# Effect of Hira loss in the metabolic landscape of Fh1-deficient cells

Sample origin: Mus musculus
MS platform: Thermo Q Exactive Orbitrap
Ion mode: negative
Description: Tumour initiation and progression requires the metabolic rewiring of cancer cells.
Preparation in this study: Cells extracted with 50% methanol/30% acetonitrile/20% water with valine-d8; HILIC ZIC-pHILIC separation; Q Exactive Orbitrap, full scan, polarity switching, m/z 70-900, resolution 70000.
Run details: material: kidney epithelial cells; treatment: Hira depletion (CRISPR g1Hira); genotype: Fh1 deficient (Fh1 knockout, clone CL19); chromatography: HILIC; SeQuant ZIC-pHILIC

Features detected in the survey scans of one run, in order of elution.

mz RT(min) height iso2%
399.133 7.98 9.4e4 -
114.020 8.00 1.7e5 -
125.036 8.00 1.1e5 -
172.143 8.02 2.2e5 -
174.829 8.02 1.5e5 -
164.039 8.02 1.4e5 -
99.045 8.02 1.2e5 -
85.004 8.02 1.2e5 -
392.161 8.02 8.7e4 -
164.072 8.04 3.6e5 -
146.025 8.04 2.6e5 -
205.072 8.04 2.0e5 -
196.075 8.04 1.3e5 -
93.009 8.04 1.2e5 -
148.044 8.04 1.2e5 -
237.092 8.04 8.8e4 -
141.067 8.04 8.2e4 -
138.020 8.06 9.0e5 -
377.143 8.06 3.0e5 -
335.050 8.06 2.6e5 -
206.047 8.06 1.9e5 -
351.178 8.06 1.8e5 -
124.122 8.06 1.5e5 -
254.883 8.06 1.4e5 -
256.237 8.06 1.3e5 -
243.030 8.06 1.2e5 -
328.156 8.06 1.1e5 -
172.958 8.08 7.7e5 -
244.068 8.08 1.5e5 -
252.885 8.08 1.3e5 -
250.037 8.08 1.0e5 -
189.132 8.08 8.9e4 -
355.098 8.08 8.8e4 -
173.958 8.08 8.5e4 -
154.948 8.10 1.4e5 -
194.906 8.12 3.2e5 -
116.929 8.12 3.0e5 -
222.792 8.12 2.0e5 -
343.064 8.12 1.2e5 -
166.061 8.12 9.6e4 -
106.041 8.12 9.3e4 -
235.954 8.12 8.0e4 -
87.045 8.14 1.0e6 -
161.057 8.14 1.7e5 -
248.974 8.18 6.0e5 -
125.900 8.18 2.4e5 -
152.072 8.18 9.2e4 -
224.791 8.20 1.9e5 -
166.045 8.22 7.6e4 -
71.014 8.24 4.3e5 -
80.917 8.24 3.0e5 -
381.204 8.24 1.7e5 -
168.059 8.24 1.1e5 -
125.900 8.27 1.8e5 -
245.115 8.29 6.8e5 -
192.052 8.29 3.3e5 -
215.022 8.29 1.2e5 -
298.990 8.29 7.6e4 -
202.084 8.31 1.5e5 -
223.134 8.33 9.1e4 -
166.047 8.33 8.9e4 -
239.024 8.33 8.1e4 -
262.145 8.33 7.6e4 -
447.099 8.33 7.5e4 -
253.087 8.35 6.7e5 -
227.202 8.35 1.4e5 -
166.062 8.35 1.2e5 -
78.958 8.35 9.0e4 -
503.085 8.35 7.9e4 -
168.050 8.37 6.6e5 -
78.919 8.37 3.5e5 -
125.900 8.37 2.1e5 -
784.151 8.37 1.6e5 -
184.109 8.37 1.3e5 -
259.986 8.37 8.4e4 -
312.146 8.37 8.2e4 -
246.058 8.39 9.9e5 -
293.011 8.39 3.5e5 -
275.055 8.39 1.7e5 -
295.008 8.39 1.5e5 -
174.947 8.39 1.1e5 -
190.016 8.39 9.2e4 -
93.001 8.39 7.8e4 -
95.976 8.41 2.2e5 -
371.127 8.41 8.2e4 -
276.040 8.41 7.7e4 -
71.014 8.43 8.0e5 -
232.094 8.43 2.6e5 -
308.058 8.43 1.8e5 -
300.113 8.45 1.5e5 -
99.022 8.45 9.5e4 -
197.082 8.45 8.3e4 -
254.104 8.47 1.8e5 -
427.127 8.47 1.2e5 -
462.098 8.47 1.1e5 -
110.976 8.47 1.0e5 -
94.038 8.47 1.0e5 -
363.005 8.47 8.7e4 -
78.959 8.47 7.7e4 -
283.030 8.49 8.5e5 -
